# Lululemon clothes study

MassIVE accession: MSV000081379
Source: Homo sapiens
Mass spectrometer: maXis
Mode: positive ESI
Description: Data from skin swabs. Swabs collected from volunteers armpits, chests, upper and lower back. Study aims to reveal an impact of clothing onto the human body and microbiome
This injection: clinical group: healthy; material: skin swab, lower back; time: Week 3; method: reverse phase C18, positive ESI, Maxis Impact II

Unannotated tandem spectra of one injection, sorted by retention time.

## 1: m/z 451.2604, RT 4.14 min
    165.0843 / 100
    449.2623 / 72
    135.0819 / 63
    97.0536 / 59
    174.0273 / 59
    415.2406 / 59
    209.1177 / 54
    275.1084 / 52
    280.1221 / 50
    319.1659 / 50
    325.1710 / 50
    309.1714 / 46
    359.1843 / 46
    367.1425 / 46
    429.1981 / 44
    250.1110 / 43
    335.1981 / 43
    433.2507 / 43
    183.1200 / 41
    212.0509 / 41
    276.1334 / 41
    355.1722 / 41

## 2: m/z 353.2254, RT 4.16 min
    353.2285 / 100
    267.0391 / 26
    351.2073 / 26
    111.0793 / 24
    219.1355 / 24
    190.1248 / 21
    315.2002 / 21
    221.1595 / 20
    197.1187 / 19
    327.0694 / 19
    337.2498 / 19
    182.1401 / 18
    235.0995 / 17
    108.0589 / 17
    123.0445 / 16
    193.1269 / 16
    295.1948 / 16
    324.1228 / 16
    315.1649 / 15
    149.9570 / 14
    351.2325 / 14
    109.1047 / 13

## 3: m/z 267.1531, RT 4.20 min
    267.1571 / 100
    179.0997 / 25
    215.1708 / 24
    191.1063 / 23
    233.0732 / 22
    237.1497 / 20
    231.1376 / 20
    100.9689 / 19
    149.9813 / 17
    221.1417 / 14
    116.1222 / 13

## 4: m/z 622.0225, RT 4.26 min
    622.0283 / 100
    403.2431 / 46
    393.9633 / 24
    456.0001 / 23
    459.2122 / 23
    250.9083 / 22
    254.9209 / 22
    277.1334 / 21
    404.1114 / 20
    468.2652 / 20
    281.1193 / 20
    299.0877 / 20
    375.2725 / 20
    620.2978 / 20
    199.1511 / 19
    323.1520 / 19
    353.9494 / 19
    395.1263 / 18
    533.3101 / 18
    619.3647 / 18
    168.1121 / 18
    619.4151 / 18

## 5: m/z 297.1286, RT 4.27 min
    237.1223 / 100
    279.1960 / 94
    159.0782 / 69
    95.0491 / 67
    284.1425 / 67
    182.0327 / 61
    280.1819 / 55
    225.0951 / 47
    145.1049 / 45
    147.1174 / 41
    167.1092 / 41
    295.1675 / 39
    263.2033 / 31
    263.0999 / 29
    217.1590 / 18

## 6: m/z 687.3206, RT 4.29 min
    471.1898 / 100
    291.1096 / 45
    472.1986 / 41
    303.0893 / 21
    190.1276 / 20
    255.0895 / 20
    264.0861 / 20
    210.0516 / 20
    245.0440 / 19
    369.1215 / 19
    389.2579 / 19
    667.2446 / 18
    83.0531 / 17
    261.0399 / 17
    684.3923 / 17
    91.0499 / 16
    263.0871 / 16
    469.2526 / 16
    542.1860 / 16
    153.0899 / 16
    203.0767 / 16
    319.1051 / 16

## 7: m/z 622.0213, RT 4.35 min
    620.3818 / 100
    219.0974 / 87
    619.3369 / 83
    259.1194 / 80
    359.0936 / 76
    359.1502 / 76
    191.1038 / 70
    397.1916 / 70
    333.1665 / 67
    186.9612 / 63
    291.2020 / 63
    539.9992 / 63
    541.0739 / 63
    135.1143 / 61
    369.1943 / 61
    565.3403 / 61
    605.9567 / 61
    155.0650 / 59
    271.1425 / 59
    212.1002 / 57
    245.9303 / 57
    392.2223 / 57

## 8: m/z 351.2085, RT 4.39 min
    279.1327 / 100
    333.1590 / 77
    204.1735 / 74
    211.0890 / 69
    349.2446 / 69
    153.0676 / 64
    229.0201 / 64
    235.1728 / 64
    247.0963 / 64
    187.0945 / 62
    201.0949 / 62
    135.0817 / 59
    259.1673 / 59
    299.2116 / 49
    172.9543 / 44
    222.0518 / 44
    347.1855 / 44
    349.1953 / 36
    256.8322 / 33
    331.0721 / 33
    253.7489 / 23

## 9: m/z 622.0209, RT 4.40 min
    622.0284 / 100
    297.1174 / 24
    275.9279 / 23
    265.9306 / 22
    181.0908 / 22
    363.1843 / 21
    211.1353 / 20
    601.3080 / 20
    164.9639 / 20
    330.0005 / 20
    393.9553 / 20
    612.6761 / 19
    200.1528 / 18
    255.0067 / 18
    295.1537 / 18
    306.9986 / 18
    395.2212 / 18
    540.0131 / 18
    477.9856 / 18
    243.1429 / 17
    317.0634 / 17
    373.2151 / 17

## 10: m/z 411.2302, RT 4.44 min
    409.2279 / 100
    409.2578 / 92
    293.0980 / 69
    395.1424 / 69
    147.1102 / 63
    291.0661 / 63
    295.1438 / 61
    325.9686 / 59
    408.8494 / 59
    249.1324 / 57
    83.0496 / 55
    305.1698 / 55
    391.2173 / 53
    285.1036 / 51
    183.0957 / 49
    249.0916 / 49
    271.1064 / 49
    297.1967 / 49
    393.1260 / 49
    393.2524 / 49
    357.0286 / 47
    393.3195 / 47

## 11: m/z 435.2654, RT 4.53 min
    245.1398 / 100
    153.0874 / 69
    320.1340 / 65
    401.2459 / 63
    331.2099 / 61
    315.1402 / 59
    261.1781 / 57
    321.1432 / 51
    433.1716 / 49
    118.0919 / 47
    265.1002 / 47
    317.1053 / 47
    381.2448 / 47
    228.9568 / 45
    400.2533 / 45
    159.1158 / 43
    173.1272 / 43
    210.9125 / 43
    419.2673 / 43
    336.0624 / 41
    433.2628 / 41
    433.2918 / 41

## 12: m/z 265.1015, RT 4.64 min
    265.1048 / 100
    224.0062 / 10
    113.0612 / 10
    203.0457 / 10
    247.0811 / 10
    185.1305 / 8
    248.1309 / 8
    159.0910 / 8
    239.1262 / 7
    77.9069 / 4

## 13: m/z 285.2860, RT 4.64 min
    240.2326 / 100
    113.0609 / 43
    241.2357 / 24
    98.0666 / 18
    204.0515 / 18
    253.0424 / 18
    201.0755 / 16
    113.0803 / 15
    235.2006 / 14
    268.1015 / 14
    149.0927 / 13
    185.0059 / 12
    239.1662 / 11
    267.1014 / 9
    113.1438 / 7
    241.0455 / 7
    246.2272 / 5

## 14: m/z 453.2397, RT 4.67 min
    453.2442 / 100
    451.2649 / 35
    140.0709 / 32
    211.0908 / 28
    274.1445 / 27
    355.1419 / 27
    411.1153 / 27
    137.0657 / 25
    265.1421 / 25
    245.1376 / 23
    266.1321 / 23
    109.1256 / 22
    191.1037 / 22
    209.1117 / 22
    228.0989 / 22
    451.3004 / 22
    227.1321 / 21
    396.2355 / 21
    142.0910 / 20
    405.0807 / 20
    451.2278 / 20
    211.1672 / 19

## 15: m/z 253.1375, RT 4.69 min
    235.1472 / 100
    163.1247 / 92
    177.0426 / 92
    159.1156 / 79
    151.1027 / 71
    234.9404 / 63
    237.1403 / 63
    236.1753 / 61
    167.1347 / 58
    206.9457 / 58
    230.9103 / 58
    241.2304 / 58
    111.1065 / 55
    167.1038 / 55
    209.1488 / 50

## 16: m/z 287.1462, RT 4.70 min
    113.0605 / 100
    285.1198 / 27
    220.0087 / 22
    114.0604 / 20
    181.1227 / 20
    240.2357 / 20
    136.1158 / 19
    241.2428 / 19
    226.1507 / 18
    181.0664 / 16
    255.0700 / 14
    231.0647 / 12
    273.1393 / 7

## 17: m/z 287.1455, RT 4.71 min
    113.0592 / 100
    277.1264 / 29
    109.1025 / 28
    114.0626 / 27
    235.1725 / 23
    242.2460 / 22
    285.2744 / 19
    201.1512 / 16
    267.1495 / 16
    240.2293 / 15
    259.1413 / 15
    271.2665 / 14
    265.0931 / 14
    267.1105 / 12

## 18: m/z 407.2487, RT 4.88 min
    292.1234 / 100
    318.3975 / 95
    121.0394 / 93
    298.1551 / 93
    235.1270 / 88
    373.1959 / 88
    333.1845 / 81
    377.1768 / 81
    325.2029 / 79
    181.1578 / 76
    257.1355 / 76
    391.2524 / 76
    83.0513 / 74
    239.1474 / 71
    326.9579 / 71
    256.1529 / 67
    333.0100 / 67
    383.7141 / 67
    129.0540 / 64
    151.0834 / 62
    356.1408 / 62
    191.0541 / 60

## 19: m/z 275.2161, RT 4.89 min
    95.1190 / 100
    95.0860 / 92
    239.2014 / 85
    119.0873 / 65
    183.1036 / 65
    257.0525 / 62
    257.1387 / 62
    137.1239 / 58
    203.1760 / 56
    221.1918 / 56
    211.1556 / 52
    212.2044 / 52
    180.1460 / 48
    203.1561 / 48
    211.2048 / 48
    222.1914 / 48
    256.2485 / 48
    214.9314 / 44
    174.1217 / 42
    193.1967 / 42
    204.1821 / 40

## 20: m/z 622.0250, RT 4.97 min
    622.0263 / 100
    620.3898 / 22
    183.8831 / 19
    115.0773 / 19
    245.1450 / 19
    560.3127 / 18
    619.3769 / 18
    620.3395 / 18
    204.9767 / 17
    619.3566 / 17
    93.0675 / 17
    584.3375 / 17
    188.9814 / 16
    475.9913 / 16
    285.1671 / 15
    377.3235 / 15
    391.9615 / 15
    540.0037 / 15
    414.2139 / 14
    570.2986 / 14
    602.9302 / 14
    290.9183 / 13

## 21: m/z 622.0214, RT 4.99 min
    622.0298 / 100
    619.3964 / 32
    329.9713 / 29
    171.1440 / 26
    245.9393 / 24
    476.0004 / 24
    539.9573 / 24
    213.1278 / 23
    225.1278 / 22
    459.7496 / 22
    620.3953 / 22
    141.1263 / 21
    275.2004 / 21
    370.2583 / 21
    525.2506 / 21
    590.3267 / 21
    412.1209 / 20
    433.2128 / 20
    439.1353 / 20
    123.1151 / 19
    163.0739 / 19
    249.1446 / 19

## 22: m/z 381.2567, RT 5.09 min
    381.2601 / 100
    143.0016 / 16
    379.2101 / 16
    163.0843 / 15
    113.0657 / 14
    123.1175 / 13
    250.0919 / 13
    107.0882 / 12
    165.1277 / 12
    141.0910 / 12
    275.1082 / 12
    345.2662 / 12
    365.2216 / 12
    379.2368 / 11
    363.2376 / 11
    155.0947 / 11
    227.0594 / 9
    297.1725 / 9
    283.1498 / 9
    109.1006 / 9
    196.9930 / 9
    283.2001 / 9

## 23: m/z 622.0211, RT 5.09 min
    619.3744 / 100
    269.9337 / 98
    289.9933 / 95
    107.0840 / 93
    145.0114 / 83
    286.9357 / 80
    163.1071 / 78
    540.0202 / 78
    225.1071 / 73
    245.1313 / 73
    542.0098 / 73
    129.0902 / 71
    171.1051 / 71
    533.3745 / 71
    539.9791 / 71
    584.3572 / 71
    184.0751 / 68
    213.9195 / 68
    235.2034 / 68
    353.2342 / 68
    619.0022 / 68
    620.3159 / 68

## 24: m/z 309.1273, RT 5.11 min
    309.1314 / 100
    291.2001 / 16
    307.1418 / 12
    161.0940 / 11
    123.0799 / 8
    263.0820 / 8
    295.2155 / 8
    125.0941 / 8
    264.2123 / 8
    237.1070 / 8
    101.0630 / 7
    131.0685 / 7
    274.1083 / 7
    111.0710 / 7
    289.1224 / 7
    265.1389 / 6
    306.0086 / 6
    133.0619 / 6
    276.0504 / 6
    307.2186 / 6
    236.0930 / 5
    291.2494 / 5

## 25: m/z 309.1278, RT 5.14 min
    309.1310 / 100
    161.0104 / 11
    101.0589 / 10
    300.1631 / 9
    227.0593 / 8
    307.2044 / 8
    135.0956 / 8
    236.1265 / 8
    273.1862 / 8
    211.1728 / 8
    291.1900 / 8
    270.0971 / 7
    144.1134 / 6
    262.1638 / 6
    307.2498 / 6
    280.0783 / 6
    191.0981 / 5
    265.0868 / 5
    183.0335 / 4
    300.0975 / 3
    159.1133 / 3
    190.9137 / 3

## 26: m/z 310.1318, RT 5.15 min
    97.0645 / 100
    195.1663 / 97
    95.0860 / 92
    288.1207 / 89
    189.1265 / 83
    202.0647 / 83
    135.0424 / 81
    135.0887 / 81
    295.2255 / 78
    147.0762 / 75
    281.0691 / 75
    101.0609 / 72
    275.1939 / 72
    183.1440 / 69
    249.1447 / 69
    139.0756 / 67
    217.0708 / 67
    290.0948 / 67
    193.1573 / 58
    251.1952 / 56
    192.0987 / 53
    304.9989 / 53

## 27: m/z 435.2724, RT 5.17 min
    435.2780 / 100
    201.1624 / 57
    120.0923 / 55
    182.0619 / 51
    311.3120 / 51
    380.2532 / 51
    433.1419 / 49
    264.1244 / 46
    113.0968 / 45
    397.1391 / 45
    77.0285 / 43
    219.1794 / 43
    370.1354 / 43
    121.0391 / 40
    142.0931 / 40
    135.0746 / 37
    309.1268 / 37
    349.1693 / 37
    412.1772 / 37
    417.2096 / 37
    223.1330 / 36
    119.0816 / 33

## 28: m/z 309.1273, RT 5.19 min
    309.1279 / 100
    215.1148 / 12
    161.1036 / 11
    153.1239 / 7
    133.1028 / 6
    253.2251 / 6
    137.0629 / 6
    307.1951 / 5
    251.1600 / 4
    276.9305 / 4
    147.0976 / 3

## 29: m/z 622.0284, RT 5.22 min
    622.0295 / 100
    415.2296 / 42
    540.0078 / 34
    461.2841 / 32
    381.9761 / 28
    183.1062 / 28
    190.0232 / 25
    233.0733 / 25
    291.9430 / 25
    470.6814 / 24
    149.1314 / 23
    211.0933 / 23
    254.9272 / 23
    429.2553 / 23
    302.0291 / 22
    389.2192 / 22
    437.2579 / 22
    397.2356 / 22
    574.3196 / 22
    605.4415 / 22
    620.3502 / 22
    279.1925 / 21

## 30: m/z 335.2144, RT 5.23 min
    335.2173 / 100
    201.1230 / 31
    261.0685 / 25
    277.2227 / 25
    215.0597 / 24
    301.1333 / 24
    257.2151 / 23
    261.1522 / 22
    291.1302 / 22
    299.2252 / 22
    319.2436 / 20
    247.0868 / 16
    261.8929 / 6

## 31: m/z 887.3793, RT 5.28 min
    887.3892 / 100
    437.2263 / 14
    413.1545 / 12
    581.0447 / 11
    519.2571 / 11
    209.1549 / 10
    565.1551 / 10
    670.4272 / 10
    483.2112 / 9
    579.7589 / 9
    677.3753 / 9
    369.1902 / 9
    501.0320 / 9
    639.3923 / 9
    719.3783 / 9
    788.4492 / 9
    320.2195 / 8
    371.1750 / 8
    402.1639 / 8
    283.1597 / 8
    520.3014 / 8
    564.3032 / 8

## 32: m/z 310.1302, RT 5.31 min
    175.1668 / 100
    250.1143 / 92
    151.0763 / 84
    291.1957 / 84
    293.2107 / 81
    291.2328 / 78
    175.1115 / 70
    183.1012 / 68
    265.1003 / 62
    292.1954 / 62
    231.0533 / 59
    274.1878 / 49
    200.9315 / 35
    165.1049 / 24
    173.1354 / 16

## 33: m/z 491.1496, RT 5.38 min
    334.0956 / 100
    475.1029 / 28
    149.0584 / 25
    105.0350 / 19
    371.0769 / 19
    335.0971 / 17
    160.9912 / 10
    179.0024 / 10
    336.0877 / 7
    268.0586 / 7
    476.0921 / 6
    389.0936 / 6
    161.9797 / 5
    267.0526 / 5
    489.2234 / 5
    157.0825 / 5
    301.0421 / 4
    353.0648 / 4
    372.0798 / 4
    192.0986 / 4
    147.1124 / 4
    106.0191 / 4

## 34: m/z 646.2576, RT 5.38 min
    149.0595 / 100
    337.1044 / 78
    315.1219 / 65
    332.1482 / 18
    150.0623 / 14
    316.1260 / 12
    333.2024 / 7
    338.1054 / 4
    148.9514 / 4
    330.1740 / 3
    151.0663 / 3
    227.1313 / 3
    105.0392 / 3
    296.2357 / 3
    334.1613 / 3
    335.2264 / 3
    331.1662 / 3
    493.2126 / 3
    646.2647 / 3
    315.2036 / 3
    175.1111 / 3
    309.1727 / 3

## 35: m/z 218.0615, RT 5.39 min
    105.0343 / 100
    197.0125 / 44
    215.0231 / 39
    195.0467 / 25
    204.0511 / 20
    152.0566 / 18
    106.0355 / 17
    105.0535 / 16
    160.9978 / 15
    200.9988 / 14
    125.0963 / 14
    198.0172 / 14
    127.1628 / 12
    191.0457 / 10
    199.1734 / 10

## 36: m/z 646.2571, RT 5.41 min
    149.0598 / 100
    337.1045 / 68
    315.1191 / 31
    332.1508 / 15
    150.0635 / 6
    316.1243 / 5
    255.1495 / 4
    149.0959 / 4
    151.0611 / 4
    214.9340 / 4
    315.1695 / 4
    203.1104 / 3
    333.1600 / 3
    295.2320 / 3
    316.1800 / 3
    329.1637 / 3
    355.1262 / 3
    106.0354 / 3
    133.0639 / 3
    277.2158 / 3
    308.1613 / 3
    149.1288 / 3

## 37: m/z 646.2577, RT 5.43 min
    337.1043 / 100
    149.0602 / 59
    315.1214 / 39
    332.1495 / 21
    316.1271 / 17
    317.1147 / 15
    336.2193 / 10
    643.3463 / 10
    338.1073 / 10
    349.2181 / 8
    314.3876 / 8
    409.2719 / 8
    265.0901 / 7
    199.1257 / 7
    266.1547 / 7
    581.3183 / 7
    150.0716 / 7
    292.8386 / 6
    347.1632 / 6
    324.9982 / 6
    507.3279 / 6
    315.2462 / 6

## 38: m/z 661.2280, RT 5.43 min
    661.2356 / 100
    257.1406 / 39
    425.1022 / 35
    145.1001 / 35
    434.3080 / 35
    259.1576 / 33
    212.1405 / 32
    275.1466 / 31
    347.1706 / 30
    553.2360 / 30
    589.3017 / 30
    149.0585 / 28
    385.1548 / 28
    573.3226 / 26
    595.3139 / 26
    349.2181 / 25
    240.1417 / 25
    245.1562 / 25
    328.2338 / 25
    337.1089 / 25
    388.0995 / 25
    369.2437 / 24

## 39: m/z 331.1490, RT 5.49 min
    149.0602 / 100
    148.9851 / 34
    168.9988 / 23
    228.9989 / 23
    287.1478 / 23
    251.2331 / 21
    297.2203 / 20
    149.0973 / 19
    223.0381 / 19
    223.0706 / 18
    297.0830 / 18
    143.1063 / 17
    277.2095 / 17
    213.1918 / 16
    265.1808 / 16
    150.0656 / 15
    276.2388 / 15
    329.2049 / 15
    150.9819 / 14
    224.0653 / 14
    296.2255 / 14
    228.1799 / 14

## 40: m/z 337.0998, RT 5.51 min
    337.1021 / 100
    335.2158 / 35
    280.2078 / 22
    321.2067 / 21
    279.1554 / 17
    319.2751 / 17
    193.1210 / 15
    327.1480 / 15
    263.0379 / 15
    107.0508 / 14
    199.0242 / 13
    241.0385 / 11
    318.2263 / 11
    277.2189 / 9

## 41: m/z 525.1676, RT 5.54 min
    525.1710 / 100
    215.1967 / 20
    125.1072 / 14
    331.2129 / 14
    359.0888 / 14
    321.1639 / 13
    272.1231 / 12
    274.1109 / 12
    509.2667 / 12
    522.6030 / 12
    333.0893 / 11
    237.1279 / 11
    360.2634 / 11
    129.0877 / 10
    267.1558 / 10
    253.1017 / 10
    217.1614 / 9
    242.2830 / 9
    279.1609 / 9
    412.2943 / 9
    480.3122 / 9
    183.0978 / 9

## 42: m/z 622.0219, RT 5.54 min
    622.0269 / 100
    393.9782 / 30
    187.1350 / 24
    619.3501 / 24
    79.0551 / 20
    455.9924 / 20
    269.2137 / 19
    356.2077 / 19
    232.1829 / 19
    619.3796 / 19
    449.3089 / 18
    620.4384 / 18
    151.1075 / 16
    373.9765 / 16
    582.0665 / 16
    211.0944 / 16
    270.9286 / 16
    540.9427 / 16
    221.0791 / 15
    229.9247 / 15
    353.1510 / 15
    415.2474 / 15

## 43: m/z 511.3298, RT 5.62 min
    511.3375 / 100
    472.5141 / 33
    157.0997 / 27
    509.3294 / 26
    498.4755 / 25
    177.0796 / 24
    213.1187 / 24
    347.1513 / 24
    295.2352 / 21
    319.2751 / 21
    339.1646 / 21
    366.1841 / 21
    284.9682 / 21
    471.0175 / 21
    110.0676 / 20
    234.9860 / 20
    325.1304 / 20
    269.1450 / 19
    297.1168 / 19
    361.2468 / 19
    179.1020 / 18
    293.1277 / 18

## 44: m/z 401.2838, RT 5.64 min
    401.2860 / 100
    369.6833 / 33
    100.0862 / 29
    213.1130 / 28
    279.1222 / 27
    91.0573 / 27
    271.0762 / 25
    381.3141 / 25
    257.1158 / 23
    390.1770 / 23
    365.3387 / 21
    258.1483 / 19
    385.2558 / 19
    263.2221 / 17
    359.1643 / 17
    366.0318 / 17
    267.1494 / 15
    392.7025 / 14
    341.2216 / 12
    375.3488 / 12
    378.0625 / 11
    376.9324 / 10

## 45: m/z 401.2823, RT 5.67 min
    245.1219 / 100
    378.9889 / 87
    303.1862 / 85
    365.1034 / 80
    143.0111 / 77
    387.0252 / 77
    220.1951 / 74
    355.1642 / 74
    107.0551 / 72
    276.1528 / 72
    233.0702 / 69
    311.0069 / 69
    324.1909 / 69
    394.2201 / 67
    398.1245 / 67
    399.2417 / 67
    263.1321 / 64
    137.0982 / 62
    169.0066 / 62
    317.1868 / 62
    328.1905 / 62
    335.2414 / 62

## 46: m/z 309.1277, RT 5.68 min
    309.1319 / 100
    293.2110 / 51
    291.2504 / 50
    139.1511 / 19
    290.2413 / 17
    109.1008 / 14
    276.8719 / 14
    294.2175 / 14
    301.6871 / 14
    183.1713 / 14
    168.0762 / 13
    189.0393 / 13
    151.0951 / 12
    164.1186 / 12
    202.1330 / 11
    292.2022 / 10
    307.1457 / 8
    183.0311 / 7
    163.9758 / 6

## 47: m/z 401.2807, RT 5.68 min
    279.1664 / 100
    93.0715 / 91
    193.1051 / 82
    395.1941 / 79
    139.1111 / 70
    266.1974 / 70
    384.0502 / 70
    265.1360 / 64
    399.1630 / 64
    199.1233 / 61
    357.2471 / 58
    119.9737 / 55
    341.2081 / 55
    312.1956 / 33

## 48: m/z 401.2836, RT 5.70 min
    401.2859 / 100
    260.1498 / 18
    367.2955 / 16
    95.0707 / 16
    395.1191 / 15
    95.0532 / 14
    233.9381 / 13
    282.2763 / 13
    182.0895 / 11
    399.2308 / 11
    269.1658 / 10
    363.2496 / 9
    164.0498 / 9
    317.2124 / 9
    398.6740 / 8
    287.1892 / 7

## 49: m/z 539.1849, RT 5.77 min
    539.1879 / 100
    305.2217 / 17
    161.1344 / 16
    233.1889 / 14
    348.1138 / 14
    195.1080 / 14
    403.2230 / 13
    267.2085 / 13
    423.3099 / 12
    537.1432 / 12
    143.1088 / 12
    263.2000 / 12
    335.2159 / 11
    422.3067 / 11
    459.1225 / 11
    321.0932 / 11
    291.1950 / 10
    201.0130 / 10
    269.1358 / 10
    397.2112 / 9
    507.5165 / 9
    521.2866 / 9

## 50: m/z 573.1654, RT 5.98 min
    529.3348 / 100
    133.0848 / 97
    337.2135 / 94
    168.0605 / 88
    361.2384 / 88
    363.2566 / 88
    365.1399 / 88
    489.6812 / 88
    553.3354 / 82
    571.2839 / 82
    105.0311 / 79
    172.8968 / 79
    283.2872 / 79
    358.1959 / 79
    151.0687 / 74
    223.1751 / 74
    381.0039 / 74
    247.0934 / 71
    353.2043 / 71
    544.7162 / 71
    313.2765 / 68
    443.2477 / 68

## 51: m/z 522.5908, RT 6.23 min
    522.5975 / 100
    283.2670 / 26
    239.1382 / 24
    520.3345 / 24
    133.0835 / 23
    313.2376 / 22
    291.2357 / 20
    507.3774 / 20
    161.1167 / 19
    165.0867 / 18
    327.2280 / 18
    469.1058 / 18
    520.3183 / 18
    150.9732 / 17
    363.1768 / 17
    519.9609 / 17
    183.0955 / 16
    514.6569 / 16
    135.0795 / 16
    270.3133 / 16
    419.2103 / 16
    107.0902 / 15

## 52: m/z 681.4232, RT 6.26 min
    681.4262 / 100
    678.4478 / 60
    133.0854 / 49
    642.6899 / 42
    188.1037 / 36
    176.0400 / 34
    247.2028 / 34
    350.2200 / 33
    452.2357 / 31
    451.2428 / 31
    215.0365 / 30
    355.2281 / 30
    407.1996 / 30
    530.3615 / 30
    192.1070 / 28
    308.0918 / 28
    341.0972 / 28
    529.7975 / 28
    670.4427 / 27
    178.1203 / 26
    205.1194 / 26
    419.7976 / 26

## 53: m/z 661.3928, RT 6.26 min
    661.3937 / 100
    659.4291 / 35
    617.8777 / 27
    160.0819 / 25
    227.2124 / 25
    509.3261 / 25
    248.2089 / 25
    336.1938 / 25
    87.0495 / 24
    221.1424 / 24
    247.2091 / 24
    617.3680 / 24
    177.1250 / 22
    255.1371 / 21
    294.1453 / 21
    659.3952 / 21
    163.1122 / 20
    243.1398 / 20
    265.1583 / 20
    287.1481 / 20
    287.1804 / 20
    413.2621 / 20

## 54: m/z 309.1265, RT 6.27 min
    309.1282 / 100
    222.0666 / 14
    278.2516 / 11
    286.0489 / 10
    291.8783 / 10
    307.2638 / 10
    307.0962 / 9
    213.1569 / 7
    269.1422 / 7
    167.1091 / 6

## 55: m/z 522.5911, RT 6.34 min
    522.5954 / 100
    89.0598 / 22
    402.2075 / 20
    299.3504 / 18
    464.0938 / 17
    512.8102 / 17
    453.1632 / 16
    505.3782 / 16
    246.1548 / 15
    133.0800 / 15
    270.3097 / 14
    279.0825 / 14
    470.3268 / 13
    162.8959 / 13
    299.2044 / 13
    395.2327 / 13
    314.1790 / 12
    437.2134 / 12
    217.1587 / 12
    361.2094 / 11
    177.1089 / 10
    329.0963 / 10

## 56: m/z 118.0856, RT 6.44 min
    118.0850 / 100
    103.0263 / 23

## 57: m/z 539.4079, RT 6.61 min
    539.4080 / 100
    177.1133 / 51
    265.1607 / 47
    301.2721 / 42
    257.2481 / 39
    127.1538 / 36
    133.0889 / 34
    114.1349 / 30
    135.0988 / 29
    156.9826 / 28
    371.2127 / 28
    537.3179 / 27
    213.2047 / 26
    221.1398 / 25
    223.1539 / 25
    87.0491 / 24
    237.1404 / 24
    89.0478 / 23
    134.0885 / 23
    309.1305 / 23
    333.1913 / 23
    239.1441 / 22

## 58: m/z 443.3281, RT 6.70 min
    390.4022 / 100
    389.1757 / 97
    343.1639 / 92
    372.7769 / 82
    209.0456 / 76
    241.0206 / 63
    386.1837 / 63
    89.0600 / 53
    285.1876 / 53
    423.1995 / 53
    345.1626 / 45
    183.0822 / 42
    399.0511 / 42
    171.0582 / 39
    440.0796 / 34
    302.6838 / 16

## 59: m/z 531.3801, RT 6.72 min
    531.3863 / 100
    385.1976 / 10
    264.9798 / 9
    454.9329 / 9
    445.2830 / 8
    529.3663 / 7
    308.2419 / 6
    315.1152 / 6
    511.4223 / 5
    529.1373 / 4
    524.6939 / 3
    215.0685 / 2
    295.1057 / 2

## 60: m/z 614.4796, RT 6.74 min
    614.4731 / 100
    597.4625 / 41
    598.4515 / 36
    105.0718 / 25
    177.1089 / 25
    249.0847 / 23
    597.4111 / 22
    417.2263 / 20
    133.0892 / 20
    127.1515 / 19
    303.1408 / 19
    183.2085 / 18
    315.2882 / 17
    435.3290 / 17
    131.0683 / 16
    272.1693 / 15
    521.0641 / 15
    349.1954 / 14
    295.2457 / 13
    399.9141 / 13
    203.1274 / 13
    415.2499 / 13

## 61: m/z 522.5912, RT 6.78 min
    522.5967 / 100
    270.3174 / 13
    417.2354 / 9
    381.3346 / 8
    519.3258 / 7
    298.3487 / 7
    383.1412 / 7
    207.1410 / 6
    254.8226 / 6
    368.1009 / 6
    385.1748 / 6
    479.0270 / 6
    121.0623 / 6
    430.6722 / 6
    470.7986 / 6
    506.3377 / 6
    272.9326 / 5
    347.1933 / 5
    296.9427 / 5
    443.3396 / 5
    518.9764 / 5
    520.3293 / 5

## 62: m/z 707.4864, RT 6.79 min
    707.4916 / 100
    184.1698 / 14
    184.0725 / 14
    673.1016 / 13
    269.9960 / 12
    448.7574 / 10
    569.3486 / 10
    705.9131 / 10
    135.0935 / 10
    495.1524 / 10
    162.1219 / 9
    691.5002 / 8
    704.5350 / 8
    151.0737 / 8
    530.3436 / 8
    283.1232 / 7
    585.2822 / 7
    411.7457 / 6
    675.3976 / 6
    691.4427 / 6
    310.1930 / 5
    280.0687 / 2

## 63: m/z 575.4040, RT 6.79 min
    235.9800 / 100
    413.2220 / 91
    573.2327 / 88
    572.7084 / 82
    510.1134 / 64
    539.9906 / 64
    557.3194 / 61
    573.1135 / 58
    445.3342 / 55
    221.1153 / 52
    268.8715 / 48
    405.2614 / 48
    572.3986 / 48
    259.0970 / 45
    429.1155 / 42
    418.9864 / 18
